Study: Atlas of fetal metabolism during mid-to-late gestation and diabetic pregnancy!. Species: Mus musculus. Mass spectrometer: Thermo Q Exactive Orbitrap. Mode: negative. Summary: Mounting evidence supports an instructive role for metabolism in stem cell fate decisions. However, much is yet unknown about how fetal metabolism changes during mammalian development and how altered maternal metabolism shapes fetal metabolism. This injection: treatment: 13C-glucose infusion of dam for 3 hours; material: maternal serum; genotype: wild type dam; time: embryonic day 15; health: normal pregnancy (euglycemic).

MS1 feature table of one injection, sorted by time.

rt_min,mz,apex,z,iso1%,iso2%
6.10,120.065,5.5e4,-,-,-
6.10,159.076,5.3e4,-,-,-
6.10,544.225,4.8e4,-,-,-
6.10,292.150,4.4e4,-,-,-
6.10,180.037,3.4e4,-,-,-
6.10,290.087,3.3e4,-,-,-
6.10,520.264,3.2e4,-,-,-
6.10,230.102,3.2e4,-,-,-
6.10,870.109,2.9e4,-,-,-
6.10,361.173,2.5e4,-,-,-
6.10,295.083,2.2e4,-,-,-
6.10,542.246,2.2e4,-,-,-
6.10,169.086,1.8e4,-,-,-
6.10,220.146,1.7e4,-,-,-
6.10,209.065,1.7e4,-,-,-
6.10,94.982,1.6e4,-,-,-
6.10,473.223,1.6e4,-,-,-
6.10,156.076,1.6e4,-,-,-
6.10,142.086,1.6e4,-,-,-
6.10,185.153,1.5e4,-,-,-
6.15,139.042,2.0e5,-,-,-
6.15,300.038,1.9e5,-,-,-
6.15,138.038,1.6e5,-,-,-
6.15,182.990,1.2e5,-,-,-
6.15,137.035,1.1e5,-,-,-
6.15,966.344,6.7e4,-,-,-
6.15,346.160,6.3e4,-,-,-
6.15,363.152,5.6e4,-,-,-
6.15,967.011,4.7e4,-,-,-
6.15,185.026,4.5e4,-,-,-
6.15,869.809,4.1e4,-,-,-
6.15,184.988,3.9e4,-,-,-
6.15,869.909,3.5e4,-,-,-
6.15,967.123,3.4e4,-,-,-
6.15,184.953,3.2e4,-,-,-
6.15,95.004,3.1e4,-,-,-
6.15,94.989,2.9e4,-,-,-
6.15,552.257,2.8e4,-,-,-
6.15,255.059,2.3e4,-,-,-
6.15,83.012,2.1e4,-,-,-
6.15,132.065,1.9e4,-,-,-
6.15,283.067,1.9e4,-,-,-
6.15,182.998,1.8e4,-,-,-
6.15,275.934,1.5e4,-,-,-
6.15,411.088,1.5e4,-,-,-
6.20,136.032,4.3e5,-,-,-
6.20,164.037,1.8e5,-,-,-
6.20,220.118,1.3e5,-,-,-
6.20,182.954,9.1e4,-,-,-
6.20,158.117,8.2e4,-,-,-
6.20,99.044,6.2e4,-,-,-
6.20,966.233,5.3e4,-,-,-
6.20,184.967,4.7e4,-,-,-
6.20,342.118,4.2e4,-,-,-
6.20,327.158,3.4e4,-,-,-
6.20,137.985,2.9e4,-,-,-
6.20,102.026,2.9e4,-,-,-
6.20,305.145,2.8e4,-,-,-
6.20,338.002,2.4e4,-,-,-
6.20,310.128,2.1e4,-,-,-
6.20,327.127,1.8e4,-,-,-
6.20,203.102,1.6e4,-,-,-
6.20,330.129,1.6e4,-,-,-
6.20,304.100,1.5e4,-,-,-
6.20,88.002,1.4e4,-,-,-
6.26,182.934,1.1e5,-,-,-
6.26,245.113,9.5e4,1,15,-
6.26,182.956,8.9e4,-,-,-
6.26,347.057,6.1e4,-,-,-
6.26,141.015,5.2e4,-,-,-
6.26,201.123,5.1e4,-,-,-
6.26,185.005,3.3e4,-,-,-
6.26,243.122,3.3e4,-,-,-
6.26,376.147,2.4e4,-,-,-
6.26,160.096,2.3e4,-,-,-
6.26,160.948,1.6e4,-,-,-
6.26,224.998,1.6e4,-,-,-
6.26,122.031,1.4e4,-,-,-
6.31,287.051,2.2e5,1,15,-
6.31,115.002,8.1e4,-,-,-
6.31,195.073,7.0e4,-,-,-
6.31,175.060,4.8e4,-,-,-
6.31,273.027,3.6e4,-,-,-
6.31,182.946,3.4e4,-,-,-
6.31,304.010,3.0e4,-,-,-
6.31,276.053,2.2e4,-,-,-
6.31,384.179,2.1e4,-,-,-
6.31,138.986,1.5e4,-,-,-
6.37,103.002,1.3e5,-,-,-
6.37,334.990,5.3e4,-,-,-
6.37,316.979,3.8e4,-,-,-
6.37,341.120,3.8e4,-,-,-
6.37,308.994,3.5e4,-,-,-
6.37,359.097,3.3e4,-,-,-
6.37,262.122,3.1e4,-,-,-
6.37,309.006,2.5e4,-,-,-
6.37,134.971,2.1e4,-,-,-
6.37,140.976,1.9e4,-,-,-
6.37,122.023,1.4e4,-,-,-
6.37,427.963,1.3e4,-,-,-
